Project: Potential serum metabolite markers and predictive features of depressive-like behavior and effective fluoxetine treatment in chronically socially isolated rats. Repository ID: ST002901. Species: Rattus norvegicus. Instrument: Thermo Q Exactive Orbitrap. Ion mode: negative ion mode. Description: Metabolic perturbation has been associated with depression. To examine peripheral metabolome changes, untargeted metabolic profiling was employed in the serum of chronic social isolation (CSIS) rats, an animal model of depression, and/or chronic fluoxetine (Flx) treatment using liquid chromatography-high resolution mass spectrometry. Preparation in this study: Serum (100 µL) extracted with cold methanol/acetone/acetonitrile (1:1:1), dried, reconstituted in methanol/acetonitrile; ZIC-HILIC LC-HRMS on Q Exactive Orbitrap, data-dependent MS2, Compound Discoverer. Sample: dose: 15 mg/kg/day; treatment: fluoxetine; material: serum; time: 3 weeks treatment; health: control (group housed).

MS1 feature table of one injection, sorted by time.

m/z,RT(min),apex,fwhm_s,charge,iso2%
302.9421,17.88,8.5e3,27,-,-
126.9373,17.94,3.4e5,27,-,-
71.0139,17.94,1.0e5,13,-,-
293.1353,17.94,5.9e4,20,-,-
89.0465,17.94,4.5e4,13,-,-
306.9190,17.94,1.1e4,60,-,-
217.0301,17.99,1.9e4,69,-,-
342.9571,17.99,1.2e4,46,-,-
63.9925,17.99,9.9e3,36,-,-
90.0272,18.05,2.3e4,33,-,-
103.9531,18.05,1.1e4,126,-,-
340.9602,18.05,1.1e4,63,-,-
112.0054,18.05,8.3e3,112,-,-
75.0089,18.11,3.9e5,17,-,-
129.0206,18.11,3.0e4,40,-,-
443.1262,18.11,1.7e4,13,-,-
235.9263,18.16,1.3e5,13,-,-
187.1095,18.16,1.1e5,17,-,-
375.1382,18.16,8.5e4,17,-,-
315.1651,18.16,5.6e4,13,-,-
230.1259,18.16,2.3e4,13,-,-
89.0374,18.16,2.2e4,23,-,-
207.9317,18.16,1.8e4,20,-,-
365.1093,18.16,1.7e4,23,-,-
121.0056,18.16,1.0e4,50,-,-
138.0290,18.16,9.1e3,198,-,-
89.0281,18.27,2.3e5,20,-,-
77.0157,18.27,1.4e4,60,-,-
96.9704,18.33,4.5e4,452,-,-
115.0049,18.33,1.3e4,86,-,-
119.0264,18.33,8.4e3,238,-,-
61.9882,18.38,5.2e5,40,-,-
126.9374,18.38,3.5e5,20,-,-
148.9810,18.38,2.1e4,188,-,-
360.9739,18.38,1.2e4,165,-,-
132.8690,18.44,4.7e5,99,-,-
159.8796,18.44,2.1e4,23,-,-
161.8768,18.44,1.7e4,30,-,-
152.0363,18.44,9.1e3,73,-,-
178.9498,18.44,8.7e3,66,-,-
164.8919,18.49,1.4e4,73,-,-
170.9452,18.49,1.1e4,60,-,-
86.0253,18.49,9.8e3,20,-,-
160.8430,18.55,3.3e5,30,-,-
116.9084,18.55,2.2e5,93,-,-
89.0025,18.55,7.1e4,50,-,-
269.0254,18.55,1.7e4,112,-,-
75.0089,18.60,3.8e5,76,-,-
101.0254,18.60,3.7e5,33,-,-
134.8662,18.60,3.0e5,525,-,-
155.8752,18.60,1.6e5,248,-,-
88.0412,18.60,1.5e4,40,-,-
95.0257,18.60,1.3e4,218,-,-
80.9172,18.60,1.1e4,317,-,-
346.9681,18.60,8.1e3,96,-,-
114.0257,18.60,7.7e3,66,-,-
186.0237,18.60,7.7e3,40,-,-
71.0139,18.66,1.1e5,56,-,-
89.0154,18.66,4.6e4,63,-,-
82.9464,18.66,2.4e4,165,-,-
163.8406,18.66,1.0e4,53,-,-
368.9498,18.66,8.3e3,142,-,-
185.0827,18.66,7.6e3,79,-,-
129.0206,18.77,2.9e4,155,-,-
89.0473,18.82,7.8e4,46,-,-
129.0570,18.93,3.9e5,29,-,-
191.8558,18.93,8.7e3,63,-,-
126.9371,19.04,4.2e5,33,-,-
128.9342,19.04,2.8e5,208,-,-
118.9054,19.04,2.5e5,119,-,-
91.0292,19.04,2.5e5,53,-,-
89.0026,19.04,6.8e4,26,-,-
145.0518,19.04,4.3e4,162,-,-
136.0415,19.04,1.5e4,53,-,-
315.2035,19.10,1.3e4,16,-,-
141.0568,19.10,9.1e3,76,-,-
101.0254,19.15,3.6e5,16,-,-
240.9468,19.15,1.2e4,66,-,-
127.0034,19.15,7.7e3,33,-,-
89.0475,19.21,8.0e4,23,-,-
146.9841,19.21,5.9e4,195,-,-
89.0435,19.21,1.2e4,23,-,-
136.0527,19.21,8.2e3,86,-,-
72.9932,19.26,2.7e4,23,-,-
302.9418,19.26,9.2e3,66,-,-
132.0315,19.26,8.9e3,112,-,-
126.9371,19.32,4.8e5,46,-,-
89.0478,19.32,8.3e4,26,-,-
129.9374,19.32,1.2e4,99,-,-
207.9317,19.32,1.1e4,76,-,-
162.0206,19.32,8.9e3,63,-,-
146.9397,19.37,2.9e5,188,-,-
117.0570,19.37,1.3e5,109,1,-
324.9238,19.37,1.6e4,56,-,-
238.9497,19.37,1.6e4,40,-,-
326.9033,19.37,1.2e4,49,-,-
300.9627,19.37,1.1e4,99,-,-
163.0410,19.37,8.7e3,109,-,-
186.1144,19.37,7.6e3,26,-,-
101.0254,19.43,3.1e5,33,-,-
89.0155,19.43,5.0e4,49,-,-
256.9367,19.43,1.5e4,46,-,-
75.0091,19.48,3.5e5,23,-,-
89.0339,19.48,3.7e4,79,-,-
129.0570,19.54,4.5e5,46,-,-
130.9311,19.54,5.4e4,591,-,-
316.9476,19.54,2.4e4,89,-,-
114.9912,19.54,2.2e4,79,-,-
292.9865,19.54,1.5e4,99,-,-
78.9191,19.54,1.3e4,63,-,-
384.9351,19.54,1.2e4,69,-,-
378.2412,19.54,9.5e3,162,-,-
130.9848,19.54,8.9e3,82,-,-
204.0485,19.54,7.7e3,36,-,-
337.0128,19.59,1.4e4,23,-,-
68.9957,19.59,9.0e3,158,-,-
146.9625,19.65,4.1e4,46,-,-
172.0988,19.65,1.1e4,185,-,-
77.0157,19.70,1.4e4,73,-,-
306.9188,19.70,1.0e4,145,-,-
159.9802,19.70,9.3e3,300,-,-
129.9608,19.76,7.7e3,46,-,-
72.9932,19.81,3.0e4,422,-,-
127.0413,19.81,1.5e4,116,-,-
178.9785,19.81,1.4e4,53,-,-
240.9111,19.81,1.1e4,159,-,-
173.1190,19.81,7.7e3,73,-,-
242.0521,19.81,7.6e3,46,-,-
61.9882,19.87,4.8e5,20,-,-
132.8690,19.87,4.2e5,53,-,-
127.0162,19.87,3.9e4,788,-,-
89.0420,19.87,1.8e4,43,-,-
123.0294,19.87,1.0e4,277,-,-
86.0253,19.87,9.6e3,142,-,-
129.0400,19.87,8.3e3,106,-,-
91.0293,19.92,2.6e5,26,-,-
73.9707,19.92,9.1e4,63,-,-
89.0025,19.92,7.2e4,63,-,-
263.0084,19.92,3.4e4,69,-,-
89.0142,19.92,2.7e4,23,-,-
330.9958,19.92,2.5e4,79,-,-
112.0054,19.92,1.0e4,175,-,-
286.9695,19.98,4.6e4,60,-,-
354.9569,19.98,1.6e4,60,-,-
98.9078,19.98,1.2e4,297,-,-
185.0827,19.98,8.8e3,86,-,-
199.8875,19.98,8.6e3,122,-,-
132.8693,20.03,2.8e5,13,-,-
89.0032,20.03,6.0e4,33,-,-
320.8862,20.03,4.5e4,46,-,-
168.8372,20.03,4.3e4,33,-,-
392.9664,20.03,1.8e4,40,-,-
208.9540,20.03,1.6e4,50,-,-
235.9725,20.03,1.2e4,60,-,-
182.9467,20.03,9.8e3,50,-,-
118.9675,20.09,1.1e5,33,-,-
170.8341,20.09,5.5e4,37,-,-
172.8308,20.09,2.9e4,30,-,-
130.9668,20.09,1.7e4,33,-,-
372.9011,20.09,1.7e4,30,-,-
166.9252,20.09,1.6e4,37,-,-
416.9275,20.09,1.5e4,40,-,-
172.9775,20.09,1.3e4,27,-,-
148.0449,20.09,1.0e4,66,-,-
318.9293,20.09,9.4e3,23,-,-
150.9551,20.09,9.0e3,50,-,-
177.9531,20.09,8.1e3,43,-,-
146.9623,20.14,4.4e5,36,1,-
75.0090,20.14,3.6e5,23,-,-
218.9826,20.14,2.7e5,46,1,-
91.0294,20.14,2.1e5,17,-,-
304.9139,20.14,1.0e5,27,-,-
178.9498,20.14,1.0e5,36,-,-
188.9725,20.14,8.9e4,40,-,-
164.9281,20.14,4.7e4,46,-,-
348.9400,20.14,3.6e4,36,-,-
191.9470,20.14,2.6e4,50,-,-
197.0228,20.14,1.7e4,96,-,-
310.9307,20.14,1.7e4,53,-,-
129.0319,20.14,1.5e4,165,-,-
193.8777,20.14,1.2e4,60,-,-
434.8716,20.14,1.0e4,17,-,-
484.9147,20.14,1.0e4,43,-,-
152.0363,20.14,9.3e3,56,-,-
388.8738,20.14,7.8e3,40,-,-
89.0212,20.20,1.2e5,27,-,-
242.9435,20.20,6.9e4,53,-,-
89.0465,20.20,3.9e4,20,-,-
174.9648,20.20,3.6e4,40,-,-
174.9633,20.20,2.1e4,43,-,-
130.8763,20.20,1.3e4,37,-,-
159.1036,20.20,1.2e4,139,-,-
216.9671,20.20,9.7e3,56,-,-
141.9136,20.20,9.4e3,33,-,-
186.9153,20.20,8.9e3,33,-,-
528.9405,20.20,8.6e3,33,-,-
180.8629,20.20,7.9e3,30,-,-
89.0336,20.25,3.5e4,33,-,-
174.8295,20.25,9.1e3,43,-,-
103.9530,20.25,8.0e3,125,-,-
127.8714,20.25,7.5e3,27,-,-
61.9882,20.31,4.3e5,13,-,-
75.0089,20.31,3.6e5,13,-,-
118.9054,20.31,1.9e5,30,-,-
89.0475,20.31,7.2e4,53,-,-
89.0158,20.31,4.2e4,17,-,-
143.0724,20.31,2.4e4,590,-,-
460.9535,20.31,1.3e4,40,-,-
87.0207,20.31,9.3e3,30,-,-
130.9588,20.31,8.4e3,73,-,-
140.9873,20.36,3.9e4,192,-,-
128.0542,20.36,1.2e4,149,-,-
398.9830,20.36,9.7e3,73,-,-
91.0292,20.42,2.6e5,23,-,-
116.9084,20.47,2.0e5,30,-,-
89.0383,20.47,1.1e4,26,-,-
146.0259,20.47,8.4e3,182,-,-
129.0570,20.53,4.2e5,20,-,-
101.0254,20.53,2.6e5,96,-,-
73.9707,20.53,8.7e4,49,-,-
318.9069,20.53,1.7e4,56,-,-
155.0726,20.53,7.5e3,26,-,-
89.0473,20.58,7.1e4,30,-,-
89.0345,20.58,5.0e4,43,-,-
386.8943,20.58,8.9e3,73,-,-
160.8430,20.64,4.0e5,56,-,-
77.0154,20.64,1.2e4,13,-,-
94.0055,20.64,8.9e3,56,-,-
126.9372,20.69,4.1e5,59,-,-
91.0292,20.69,2.4e5,30,-,-
118.9054,20.69,2.3e5,30,-,-
89.0147,20.69,3.5e4,23,-,-
89.0338,20.75,5.4e4,33,-,-
89.0160,20.75,3.4e4,39,-,-
165.0313,20.75,8.0e3,116,-,-
121.9144,20.75,7.8e3,99,-,-
236.1056,20.75,7.8e3,76,-,-
141.9136,20.75,7.6e3,33,-,-
121.0056,20.80,8.6e3,145,-,-
580.2776,20.80,8.1e3,36,-,-
86.0002,20.86,1.3e5,33,-,-
77.0156,20.91,1.3e4,30,-,-
136.0527,20.97,9.3e3,99,-,-
118.9053,21.02,2.2e5,13,-,-
157.0879,21.02,1.0e4,112,-,-
61.9882,21.08,4.8e5,53,-,-
160.8430,21.08,4.4e5,26,-,-
89.0224,21.08,3.0e5,66,-,-
116.9084,21.08,2.3e5,53,-,-
71.0139,21.08,9.1e4,125,-,-
89.0472,21.08,6.0e4,20,-,-
128.0461,21.08,2.2e4,191,-,-
120.9025,21.13,7.9e4,261,-,-
89.0221,21.19,2.9e5,30,-,-
89.0027,21.19,7.0e4,59,-,-
89.0481,21.19,4.4e4,17,-,-
292.9865,21.19,1.3e4,99,-,-
368.9499,21.19,9.0e3,66,-,-
302.9420,21.19,8.5e3,122,-,-
89.0340,21.24,3.5e4,26,-,-
155.8752,21.30,1.5e5,414,-,-
137.0255,21.30,9.7e4,512,-,-
89.0155,21.30,5.2e4,27,-,-
94.9728,21.30,2.5e4,712,-,-
87.0207,21.30,9.4e3,40,-,-
118.9054,21.35,2.3e5,20,-,-
157.8731,21.35,8.1e4,423,-,-
89.0327,21.35,3.7e4,13,-,-
89.0020,21.46,6.8e4,43,-,-
631.3039,21.46,1.1e4,63,-,-
132.8691,21.52,4.0e5,13,-,-
91.0293,21.52,2.5e5,53,-,-
145.0518,21.52,4.2e4,201,-,-
224.9997,21.52,2.3e4,122,-,-
346.9682,21.52,8.8e3,109,-,-
128.9342,21.57,2.8e5,49,-,-
89.0431,21.57,1.9e4,23,-,-
269.0876,21.57,1.1e4,50,-,-
185.0129,21.57,9.2e3,102,-,-
61.9882,21.63,4.7e5,26,-,-
89.0470,21.63,7.0e4,26,-,-
337.0129,21.63,1.2e4,66,-,-
122.8996,21.63,1.1e4,168,-,-
115.0049,21.63,7.8e3,86,-,-
118.9053,21.68,2.5e5,23,-,-
89.0347,21.68,4.9e4,53,-,-
188.0571,21.68,1.3e4,281,-,-
117.0570,21.74,1.1e5,73,-,-
221.0126,21.74,1.7e4,73,-,-
154.9972,21.74,8.5e3,82,-,-
360.9738,21.74,8.2e3,92,-,-
78.9191,21.74,8.0e3,447,-,-
61.9882,21.79,5.3e5,16,-,-
126.9371,21.79,4.5e5,36,-,-
129.0570,21.79,4.3e5,79,-,-
75.0089,21.79,3.8e5,33,-,-
120.9024,21.79,8.3e4,59,-,-
83.0255,21.79,8.0e4,531,-,-
92.0076,21.79,7.6e4,581,-,-
187.0426,21.79,4.7e4,99,-,-
160.8979,21.79,4.1e4,294,-,-
162.8949,21.79,4.0e4,267,-,-
115.0162,21.79,2.7e4,521,-,-
159.8704,21.79,2.3e4,122,-,-
186.0463,21.79,1.3e4,33,-,-
224.0416,21.79,8.3e3,20,-,-
89.0471,21.85,7.8e4,30,-,-
152.0362,21.85,1.0e4,23,-,-
116.0446,21.85,9.0e3,201,-,-
90.0267,21.96,2.1e4,56,-,-
77.0157,21.96,1.3e4,59,-,-
89.0077,21.96,9.1e3,40,-,-
118.9053,22.01,2.3e5,17,-,-
126.9372,22.07,4.7e5,10,-,-
128.9342,22.07,3.0e5,50,-,-
116.9084,22.07,2.7e5,63,-,-
101.0254,22.07,2.0e5,13,-,-
269.0253,22.07,1.3e4,89,-,-
205.0359,22.07,1.1e4,43,-,-
162.0206,22.07,7.9e3,182,-,-
94.9816,22.12,8.0e3,30,-,-
118.9054,22.18,2.3e5,46,-,-
86.0002,22.23,1.3e5,82,-,-
236.9552,22.23,1.0e4,26,-,-
146.9245,22.29,1.7e5,23,-,-
90.9341,22.29,7.1e4,26,-,-
148.9198,22.29,5.9e4,26,-,-
102.9345,22.29,1.8e4,23,-,-
206.9449,22.29,1.3e4,30,-,-
89.9265,22.29,9.2e3,13,-,-
61.9882,22.34,4.8e5,13,-,-
192.9293,22.34,3.5e5,23,1,37
140.9873,22.34,3.7e4,374,-,-
190.9503,22.34,3.2e4,26,-,-
92.9298,22.34,2.8e4,16,-,-
196.9223,22.34,1.8e4,26,-,-
260.9160,22.34,1.7e4,23,-,-
148.9400,22.34,1.5e4,23,-,-
150.9173,22.34,8.6e3,20,-,-
136.8957,22.34,8.0e3,20,-,-
247.8715,22.34,7.6e3,201,-,-
101.0254,22.40,2.1e5,26,-,-
89.0161,22.40,3.8e4,56,-,-
129.0206,22.40,2.4e4,43,-,-
258.9368,22.40,1.3e4,33,-,-
234.9760,22.40,1.1e4,26,-,-
87.0207,22.40,8.5e3,36,-,-
336.8795,22.40,8.1e3,49,-,-
141.0569,22.45,9.5e3,59,-,-
77.0156,22.45,8.6e3,33,-,-
91.0293,22.51,2.2e5,43,-,-
89.0472,22.51,6.4e4,49,-,-
221.0126,22.51,1.0e4,20,-,-
173.1190,22.51,1.0e4,46,-,-
115.0049,22.51,7.5e3,129,-,-
146.9397,22.56,3.0e5,119,-,-
155.0724,22.62,7.6e3,59,-,-
75.0089,22.67,3.6e5,30,-,-
94.0395,22.67,8.5e3,43,-,-
61.9882,22.73,5.2e5,26,-,-
116.9084,22.73,2.1e5,16,-,-
121.0308,22.73,9.9e4,984,-,-
120.9025,22.73,7.5e4,99,-,-
193.9273,22.73,1.7e4,20,-,-
212.9022,22.73,8.1e3,43,-,-
75.0090,22.78,3.2e5,26,-,-
214.8976,22.78,1.1e5,59,-,-
122.0260,22.78,1.1e5,295,-,-
135.0771,22.78,2.2e4,380,-,-
210.8678,22.78,1.8e4,53,-,-
278.9807,22.78,1.2e4,43,-,-
218.8915,22.78,1.2e4,63,-,-
89.0474,22.84,7.3e4,66,-,-
258.9156,22.84,5.7e4,53,-,-
232.9755,22.84,4.1e4,66,-,-
256.9366,22.84,2.0e4,99,-,-
326.9031,22.84,1.8e4,89,-,-
125.8744,22.84,1.6e4,56,-,-
142.9651,22.84,1.2e4,26,-,-
201.9273,22.84,1.1e4,39,-,-
404.8459,22.84,1.1e4,23,-,-
239.9006,22.84,1.0e4,39,-,-
212.8648,22.84,7.5e3,16,-,-
199.8875,22.89,2.9e4,30,-,-
240.9111,22.89,2.7e4,43,-,-
136.9109,22.89,2.5e4,30,-,-
205.9398,22.89,1.9e4,33,-,-
100.9545,22.89,1.6e4,30,-,-
251.9448,22.89,1.2e4,33,-,-
268.9347,22.89,1.2e4,26,-,-
163.8738,22.89,1.0e4,53,-,-
308.8633,22.89,9.3e3,33,-,-
336.8586,22.95,9.6e4,30,1,-
172.8686,22.95,8.2e4,49,-,-
144.9443,22.95,6.8e4,39,-,-
89.0352,22.95,5.7e4,39,-,-
334.8793,22.95,5.3e4,33,-,-
214.8805,22.95,4.9e4,36,-,-
234.9548,22.95,3.5e4,36,-,-
141.9136,22.95,3.5e4,30,-,-
